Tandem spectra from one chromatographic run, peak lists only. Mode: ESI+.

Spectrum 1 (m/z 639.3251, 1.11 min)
123.0463 66
150.0917 129
169.0933 63
204.9737 66
219.1474 253
222.1111 521
223.1163 108
291.1655 172
293.1870 358
294.1858 114
357.0341 65
439.2671 163
457.2910 63
517.9876 74
538.0085 82
542.0148 65
562.0087 137
602.0247 999
603.0265 146
619.9741 61
621.3317 97
622.0312 67

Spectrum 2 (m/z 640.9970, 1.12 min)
150.0936 89
219.1505 293
220.1526 62
222.1126 678
223.1177 66
288.0102 54
291.1719 106
292.1696 91
293.1875 287
310.9358 61
455.9814 64
457.2862 74
476.0006 78
518.0106 172
520.0001 62
562.0091 65
582.0203 81
602.0253 999
603.0339 143
603.3232 86
637.9688 75
639.3339 268

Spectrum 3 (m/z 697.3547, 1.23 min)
291.0617 53
409.6461 54
622.0488 138
697.3635 999

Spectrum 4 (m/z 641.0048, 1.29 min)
129.0551 49
319.0001 43
435.9732 111
475.9940 47
517.9962 78
519.9941 53
538.0054 55
540.0052 71
582.0093 76
583.0333 52
602.0228 999
603.0204 114
637.9754 71

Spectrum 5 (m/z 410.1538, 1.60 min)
181.0543 78
200.0794 79
242.0787 108
254.0828 179
256.0959 91
259.0786 113
267.0842 135
272.0624 78
272.0908 397
273.0952 201
274.0958 116
284.0938 82
285.0991 432
286.1002 109
339.2199 497
340.2169 211
357.2295 187
374.0705 150
374.1335 242
392.0870 102
392.1497 999
393.1485 288

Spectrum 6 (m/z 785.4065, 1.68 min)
123.0833 32
331.0791 180
333.0883 29
467.1346 29
622.0079 62
622.0338 61
785.4132 999

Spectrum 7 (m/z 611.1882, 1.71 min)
147.0450 26
150.0604 26
153.0177 162
171.0294 72
177.0238 32
177.0536 123
179.0321 25
195.0288 89
196.0327 28
239.0935 29
245.0473 40
263.0536 78
281.0590 31
301.0674 58
303.0864 999
304.0902 135
305.0982 31
352.1128 27

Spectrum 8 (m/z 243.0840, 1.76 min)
103.0521 102
104.0504 82
118.0659 87
128.0500 42
130.0621 107
145.0758 192
155.0469 134
157.0630 111
170.0710 358
171.0749 62
172.0868 999
173.0862 117
174.0976 44
182.0644 42
190.0955 55
198.0661 958
199.0693 172
200.0808 92
201.0841 45
216.0766 988
217.0832 133
225.0818 44

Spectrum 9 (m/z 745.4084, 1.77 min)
136.0786 26
177.1168 35
178.1133 22
181.0501 28
333.1422 21
337.2058 26
622.0277 55
705.9839 38
742.3387 23
745.4177 999

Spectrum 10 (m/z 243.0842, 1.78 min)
103.0539 44
118.0638 73
128.0462 22
130.0634 103
145.0747 233
155.0531 24
157.0651 61
170.0707 294
171.0736 41
172.0862 999
173.0871 111
182.0712 22
190.0974 26
197.0791 29
198.0653 662
199.0397 21
199.0684 98
199.0985 22
200.0786 99
216.0760 657
217.0798 120
243.0874 310

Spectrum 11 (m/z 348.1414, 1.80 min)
100.1134 39
107.0485 273
136.0320 60
136.0601 999
137.0613 68
202.0377 38
206.9785 38
230.0699 57
240.0854 44
242.0617 38
242.1061 216
243.0898 88
288.1163 50
305.1374 44

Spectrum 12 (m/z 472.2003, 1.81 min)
108.0516 36
123.0646 29
133.0635 38
160.0843 46
178.0963 505
179.0989 86
184.1042 38
185.1142 36
196.1086 999
197.1110 163
255.0561 41
256.0076 29
256.1493 30
271.0951 44
273.1487 29
317.0463 31
335.0578 33
454.1936 50

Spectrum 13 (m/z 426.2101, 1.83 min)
109.1031 224
177.0189 391
182.0673 211
186.0018 211
195.0643 221
250.1352 305
331.1659 240
332.2212 213
347.1656 327
391.1826 238
423.2043 251
426.2107 999

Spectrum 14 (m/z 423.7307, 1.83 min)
87.0441 367
111.0392 582
137.0630 345
140.1437 363
164.1096 376
181.0440 403
225.0788 430
233.0702 350
271.0639 367
277.1725 403
322.7958 417
331.2199 820
335.1593 390
336.1597 439
337.1970 363
339.2191 636
349.1786 999
375.1907 882
391.1998 439

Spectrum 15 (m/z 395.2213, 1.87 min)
89.0564 45
133.0856 74
133.9727 65
145.0368 42
149.0076 40
150.0892 42
181.0863 44
199.0882 51
212.1063 106
213.1048 86
220.0941 47
237.0673 65
243.1219 54
257.1010 66
259.1048 62
265.0847 40
272.1261 999
273.1309 206
281.1848 51
307.1343 39
329.0613 88
347.1854 44

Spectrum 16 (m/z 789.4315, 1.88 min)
104.1086 470
147.0435 999
179.1313 465
250.1027 459
293.1028 523
293.1854 488
457.1863 459
539.9936 505
622.0301 581
643.5745 459
696.6891 459
715.6177 482

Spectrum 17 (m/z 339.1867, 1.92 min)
126.0898 33
136.0754 523
137.0776 72
140.0714 28
164.0695 999
165.0721 134
166.0748 22
170.9982 22
182.0811 59

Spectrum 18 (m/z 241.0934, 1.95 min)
154.0659 378
155.0655 44
161.1327 43
180.0701 89
181.0335 45
181.0763 999
182.0789 197
199.0854 576
200.0908 209
216.0758 53

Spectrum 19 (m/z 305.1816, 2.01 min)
95.0836 129
105.0685 42
108.0788 167
120.0797 109
121.0871 102
124.0773 58
138.0882 145
160.0953 57
162.0875 113
166.0814 59
171.1169 48
180.1011 999
181.1059 179
185.0568 45
200.1391 42
215.9017 51
217.1766 53
231.1227 46
234.1256 43
244.1128 96
245.1646 119
246.1685 62

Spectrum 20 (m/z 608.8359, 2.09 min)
133.0649 84
133.0863 164
166.0870 122
180.1026 69
217.1064 108
243.1201 78
251.0818 62
261.1342 119
277.0912 57
305.1579 124
343.1621 67
344.1717 122
345.1804 999
346.1820 100
349.1782 169
393.2065 161
437.2346 129
470.2641 858
471.2687 197
486.2598 770
487.2573 92
525.2772 63

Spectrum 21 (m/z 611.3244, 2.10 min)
133.0845 150
166.0850 99
180.0995 70
261.1272 96
277.0971 63
287.1459 57
305.1523 69
344.1720 80
345.1807 999
346.1849 150
349.1834 200
393.2144 87
437.2377 97
470.2646 919
471.2659 240
481.2539 147
486.2577 559
487.2578 86
608.3178 155
608.8138 90
609.3196 131
611.3329 967

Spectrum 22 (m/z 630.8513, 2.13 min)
89.0587 446
133.0834 863
137.0581 352
155.0715 516
195.0950 335
199.0956 481
210.1358 283
217.1041 565
243.1247 603
261.1291 652
305.1513 714
331.1753 696
349.1854 830
375.1941 390
392.1789 306
393.2078 490
422.1736 280
437.2390 999
438.2250 277
481.2592 644
503.2553 373
525.2924 277

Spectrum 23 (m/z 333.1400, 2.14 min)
123.0434 64
136.0761 87
144.0771 130
184.1060 99
199.1203 72
210.0892 147
211.0857 76
212.1071 74
227.0824 149
227.1171 381
228.1156 86
229.1079 72
238.0754 78
239.0870 67
240.0874 178
241.0961 111
255.1121 999
256.1150 236
257.1175 91
283.1086 80
331.1533 81
331.2107 155

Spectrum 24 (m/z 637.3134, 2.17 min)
126.0909 24
271.1429 30
343.1649 391
344.1728 999
345.1754 215
469.2570 139
470.2610 61
512.2394 100
513.2423 20

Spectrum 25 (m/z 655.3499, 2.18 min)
120.0787 40
127.0336 36
133.0860 137
155.0693 29
175.1009 41
217.1044 38
221.1312 28
236.1090 31
261.1298 81
305.1599 47
337.1961 32
349.1859 42
350.1926 32
393.2109 95
437.2385 74
438.2373 40
481.2621 118
525.2923 28
652.3417 103
652.8454 98
653.3484 66
655.3541 999

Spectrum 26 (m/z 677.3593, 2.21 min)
133.0852 852
137.0604 271
177.1096 376
217.1056 257
236.1296 310
237.1255 268
261.1304 529
283.1811 194
305.1609 459
331.1678 188
349.1866 236
393.2102 493
437.2397 334
481.2549 379
482.2727 187
525.2935 558
674.3184 192
674.3627 999
674.8726 390
675.3109 333
675.3547 290
675.3878 280

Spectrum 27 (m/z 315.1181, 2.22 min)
105.0695 206
107.0483 999
121.0615 123
123.0437 474
133.0640 921
134.0678 186
137.0634 85
145.0651 418
146.0631 90
147.0419 88
149.0585 737
150.0658 95
151.0410 96
161.0589 376
162.0669 118
175.0767 113
177.0570 150
207.0774 93
236.0838 127
261.0890 129
264.0857 85
279.1009 168

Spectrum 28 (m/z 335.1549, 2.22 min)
187.0787 81
201.1407 99
212.1022 76
213.1058 101
214.1231 99
215.0830 80
215.1196 166
226.0744 98
227.1206 78
228.0912 65
229.1354 408
240.0967 125
241.0986 232
242.1028 59
243.1144 364
244.1165 85
255.1127 100
257.1296 999
258.1342 356
283.1136 79
285.1217 237
303.1390 93

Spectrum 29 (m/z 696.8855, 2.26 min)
89.0589 410
113.0603 206
131.0712 198
133.0870 999
137.0624 206
175.0942 267
177.1123 314
183.1483 201
188.0716 185
261.1344 375
287.1440 243
305.1574 468
349.1827 720
393.2182 709
394.2082 212
437.2414 898
481.2611 743
482.2730 203
525.2881 508
526.2952 248
540.0139 196
696.8804 879

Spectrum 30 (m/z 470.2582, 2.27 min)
107.0486 41
111.0423 24
126.0894 29
143.0880 33
147.0425 25
152.0786 43
166.0865 134
178.0905 38
180.0983 59
193.0799 35
272.1578 26
285.1606 85
286.1703 31
303.1826 33
323.1064 26
327.1674 34
344.1745 99
345.1828 999
346.1853 199
347.1959 31
393.2172 27
437.2427 40

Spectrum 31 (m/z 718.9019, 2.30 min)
81.0340 140
133.0863 999
134.0850 190
175.0988 154
177.1078 297
180.0952 153
199.1021 150
203.0679 154
217.1034 229
261.1314 144
305.1585 285
331.1780 286
349.1871 449
350.1863 190
393.2157 235
419.2280 244
437.2334 818
481.2656 682
525.2922 500
526.2854 163
569.3222 502
718.8962 795

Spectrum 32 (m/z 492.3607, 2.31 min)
100.0749 24
128.0703 164
156.1009 29
299.2397 33
474.3607 999
475.3641 328
476.3688 58

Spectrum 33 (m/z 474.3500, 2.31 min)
120.0829 183
127.0914 150
128.0694 999
133.0883 173
159.1139 186
161.1314 235
166.0902 162
167.0867 177
180.1027 243
191.0707 173
195.1154 185
205.0971 207
228.0459 153
229.0499 263
251.0875 141
299.2403 240
300.2423 143
331.0784 219
345.1809 335
346.1892 749
347.1896 345
471.2719 559

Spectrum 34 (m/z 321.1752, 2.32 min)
108.0582 33
108.0798 929
109.0834 111
126.0908 196
134.0945 40
136.0755 946
137.0794 96
150.0913 999
151.0950 87
168.1030 426
169.1077 66
178.0862 346
179.0903 51
196.0971 266
197.1094 21
228.0517 21
229.0512 26
233.1671 103
234.1727 23
261.1595 81
275.1725 66
303.1694 23

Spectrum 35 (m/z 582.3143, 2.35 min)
89.0590 712
133.0857 786
144.0759 931
166.0845 215
175.0776 239
177.1125 999
199.0924 181
207.0597 270
221.1429 244
229.0508 434
251.0843 187
261.1345 202
283.1773 252
347.1682 185
353.1513 190
475.9962 224
481.2649 184
540.0169 181
558.0240 423
579.3161 497
579.8175 726
580.3163 300

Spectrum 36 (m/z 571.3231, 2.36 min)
89.0589 271
124.0811 78
133.0853 999
137.0604 77
159.0948 103
173.0921 79
177.1134 749
178.1184 84
221.1398 156
228.0396 100
229.0506 113
239.1137 88
243.1197 78
283.1758 106
309.1914 106
338.9990 86
375.1976 77
436.2209 79
437.2349 83
479.2500 126
523.2811 133
569.2569 92

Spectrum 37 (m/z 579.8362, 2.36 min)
89.0602 132
114.0948 133
126.1261 123
133.0863 721
135.0987 117
144.0782 190
147.1163 133
161.1315 259
175.0987 161
177.1109 319
188.1075 112
221.1418 205
229.0467 124
255.2123 999
256.2095 298
273.2175 285
277.1038 156
435.2769 213
560.3987 879
561.3979 307
577.3933 174
578.3319 192

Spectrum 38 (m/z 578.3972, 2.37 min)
114.0911 180
124.1108 82
126.1241 78
133.0872 228
145.0971 89
147.1166 218
159.1153 97
161.1341 396
177.1114 151
221.1367 72
253.1946 93
255.2109 999
256.2153 203
273.2246 92
283.1816 78
380.3438 85
398.3359 81
435.2730 109
560.4008 508
561.4082 225
569.3210 91
576.3898 415

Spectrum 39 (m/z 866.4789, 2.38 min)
129.0565 927
253.1980 999

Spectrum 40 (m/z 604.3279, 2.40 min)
89.0603 381
133.0855 999
144.0778 310
177.1137 595
188.1044 177
199.0967 119
221.1396 480
283.1758 298
304.1299 108
328.1670 109
331.1706 166
337.1982 117
339.2186 143
398.3397 199
419.2243 118
437.2307 127
481.2771 146
569.3197 116
601.3190 180
601.8273 371
602.3350 191
602.8208 164

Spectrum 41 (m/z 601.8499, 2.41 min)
89.0562 250
133.0866 948
177.1129 879
221.1342 260
234.9887 177
243.1225 135
265.1633 248
275.9971 218
283.1782 226
303.0570 139
330.1214 146
375.1956 142
379.0357 141
388.6864 163
398.3440 999
399.3554 257
433.0959 163
479.2436 282
552.2318 140
558.0240 151
560.3951 195
601.8455 210

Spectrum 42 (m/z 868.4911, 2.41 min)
866.4949 999

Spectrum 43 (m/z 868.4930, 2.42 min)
866.4914 999

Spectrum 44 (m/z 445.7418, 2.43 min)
100.0754 22
156.1028 24
159.1176 34
161.1029 26
161.1327 124
165.0932 24
180.1003 23
251.0847 37
255.2122 115
273.2218 307
274.2247 28
383.2971 68
398.3436 334
399.3457 132
428.3262 26
430.3339 999
431.3380 96

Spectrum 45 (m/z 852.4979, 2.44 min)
850.4993 999

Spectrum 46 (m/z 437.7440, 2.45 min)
89.0588 267
133.0850 309
152.0603 170
157.1016 140
160.0482 148
163.0296 233
174.0730 423
177.1119 436
181.0374 268
189.0441 360
196.0878 303
199.0964 162
205.0167 160
207.0541 674
233.0693 490
251.0815 852
277.0976 999
321.1243 420
391.1698 163
398.3428 763
399.3468 215
410.1827 150

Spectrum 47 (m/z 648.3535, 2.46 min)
89.0599 317
131.0685 129
133.0852 999
144.0770 384
166.0900 210
175.0858 106
177.1142 930
178.1176 107
188.1065 157
210.1162 139
221.1415 242
232.1345 132
283.1761 294
331.1735 124
391.1932 116
393.2095 152
523.2684 115
613.3301 121
645.3575 578
645.8560 475
646.3513 170
646.3800 220

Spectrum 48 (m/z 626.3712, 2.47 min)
133.0849 111
177.1116 41
301.1548 86
329.1510 48
343.1680 95
344.1750 269
345.1761 57
394.9741 35
468.2515 616
469.2578 201
470.2597 40
477.9926 34
478.9890 44
541.0120 117
542.0113 49
559.0254 36
593.3367 324
594.3411 126
595.3407 37
622.0342 53
623.0363 999
624.0374 310

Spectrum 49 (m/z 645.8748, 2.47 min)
89.0585 287
133.0854 999
134.0889 87
144.0761 104
155.0727 68
166.0880 102
168.1028 63
177.1129 727
188.1087 73
221.1375 224
247.1102 64
258.1609 65
265.1671 90
283.1632 76
287.1448 100
293.1762 65
377.1648 84
463.2541 69
502.2580 84
523.2836 83
525.3035 65
644.0254 118

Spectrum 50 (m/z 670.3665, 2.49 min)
89.0597 284
133.0859 999
144.0778 510
166.0910 313
177.1126 802
178.1154 145
188.1042 329
210.1170 121
221.1392 262
283.1764 189
667.3702 683
667.8773 593
668.3719 282

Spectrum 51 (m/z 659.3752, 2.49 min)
89.0588 229
102.0657 51
133.0850 999
134.0880 70
144.0757 81
166.0903 49
175.0982 53
177.1121 695
178.1143 48
188.1019 49
207.0634 45
221.1394 236
222.1441 50
239.1479 46
283.1762 131
287.1428 62
391.1949 54
435.2310 53
437.2465 48
507.2838 51
602.0225 54
657.3771 61

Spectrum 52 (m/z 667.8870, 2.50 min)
89.0569 126
117.0888 112
133.0843 999
134.0877 64
144.0754 261
166.0929 153
175.0982 75
177.1133 761
178.1189 64
188.1042 224
199.0954 94
210.1197 90
221.1408 230
283.1777 157
391.1934 61
463.2534 61
507.2853 65
525.2883 58
569.3160 74
613.3502 59
622.0338 174
657.3714 109

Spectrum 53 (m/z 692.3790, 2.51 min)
89.0589 236
133.0853 999
144.0780 513
166.0902 228
175.0960 105
177.1109 833
188.1052 362
210.1172 228
221.1390 321
232.1311 105
283.1761 130
398.0915 98
523.1807 115
525.2798 102
633.2997 120
689.3826 757
689.8831 670
690.3854 388

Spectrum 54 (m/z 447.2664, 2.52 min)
87.0406 35
89.0587 301
100.0745 34
102.0685 74
123.0412 37
128.0697 95
133.0861 433
159.0993 42
161.1303 117
177.1113 95
178.0737 41
178.1088 55
239.1500 40
255.2094 86
259.0885 36
271.2078 71
273.2222 117
324.1535 42
401.1426 55
428.3192 85
430.3335 999
431.3362 212

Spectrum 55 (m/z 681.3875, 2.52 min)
89.0579 228
131.0680 76
133.0854 938
144.0781 130
175.0985 96
177.1128 707
178.1147 72
179.0707 105
188.1018 66
199.0883 65
207.0634 163
221.0813 999
221.1404 243
283.1774 210
284.1813 71
287.1499 70
331.1721 68
398.1004 63
399.0998 81
523.1776 81
524.1849 99
623.2131 58

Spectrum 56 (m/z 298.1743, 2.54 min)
108.0811 126
124.0746 153
126.0908 386
148.0763 163
152.0707 367
160.0744 101
166.0871 744
167.0883 104
178.0871 306
180.1024 310
198.1151 200
211.1241 374
212.1312 467
213.1392 486
225.1406 350
226.1473 236
227.1558 133
270.1391 177
271.1438 285
272.1516 333
285.1610 999
286.1642 255

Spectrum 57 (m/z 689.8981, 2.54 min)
87.0428 61
89.0582 479
102.0684 164
113.0584 72
117.0898 141
124.0806 72
133.0861 999
134.0880 83
166.0938 64
175.0965 101
177.1122 557
178.1139 81
188.1049 80
221.1387 160
239.1481 61
265.1666 67
283.1782 126
508.2120 80
524.1863 65
540.0099 63
633.3046 81
687.3738 65

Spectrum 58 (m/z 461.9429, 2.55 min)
87.0406 208
89.0569 473
115.0717 70
123.0415 69
133.0864 999
137.0215 59
149.0699 86
159.0979 69
167.0957 80
168.1056 65
175.0956 55
177.1114 315
178.1152 60
221.1384 66
222.1149 67
239.1504 110
245.1304 64
251.0813 115
285.0835 56
349.1942 73
375.2078 59
446.3187 64

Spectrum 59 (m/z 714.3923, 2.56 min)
89.0597 204
102.0665 122
133.0853 704
134.0887 62
144.0771 119
155.0997 58
166.0917 72
175.0988 51
177.1125 460
178.1172 49
179.0715 77
188.1046 73
207.0652 275
210.1172 57
221.1395 118
251.0922 999
252.0992 179
283.1747 76
595.3528 47
711.4022 151
711.9001 108
712.3019 87

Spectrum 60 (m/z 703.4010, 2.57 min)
89.0594 361
117.0919 115
131.0686 157
133.0856 999
134.0889 89
144.0747 87
155.0717 102
166.0903 205
177.1116 734
178.1163 69
193.0986 86
199.0902 109
221.1127 85
221.1396 185
283.1773 273
287.1519 78
331.1760 88
391.1950 75
419.2264 99
431.3382 73
657.3740 69
701.3929 81

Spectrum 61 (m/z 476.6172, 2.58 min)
80.0547 84
87.0397 38
89.0584 493
102.0679 66
111.0688 46
113.0610 50
115.0737 46
117.0890 58
131.0681 78
133.0857 999
134.0870 73
174.0664 46
177.1120 349
207.0497 35
221.1384 67
233.0688 36
239.1187 36
239.1507 70
250.0830 50
251.0729 37
283.1761 95
293.0839 39

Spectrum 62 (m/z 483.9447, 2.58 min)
87.0442 134
89.0586 356
111.0726 122
133.0867 999
134.0859 107
175.0981 108
177.1134 874
199.0987 142
209.0780 89
221.1407 225
243.1207 175
251.0837 108
262.1241 96
283.1774 175
305.1616 137
349.1854 180
375.1971 99
393.2088 316
437.2397 235
463.2567 145
479.2469 106
481.2695 310

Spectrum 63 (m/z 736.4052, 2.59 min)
87.0429 58
89.0582 187
102.0677 159
117.0901 115
124.0818 95
133.0857 999
134.0885 64
144.0775 171
146.0947 99
155.1010 82
166.0916 136
175.0972 77
177.1121 615
178.1157 88
188.1033 117
221.1404 258
239.1480 74
430.3348 175
431.3353 91
733.4200 100
733.9061 76
734.4241 57

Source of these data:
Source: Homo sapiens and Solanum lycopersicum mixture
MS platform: maXis
Serum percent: 0
Material: mixture of human serum (NIST SRM 1950), human fecal extracts and tomato seedling extract
Extract: 70/30 methanol/water, SPE Oasis HLB
Data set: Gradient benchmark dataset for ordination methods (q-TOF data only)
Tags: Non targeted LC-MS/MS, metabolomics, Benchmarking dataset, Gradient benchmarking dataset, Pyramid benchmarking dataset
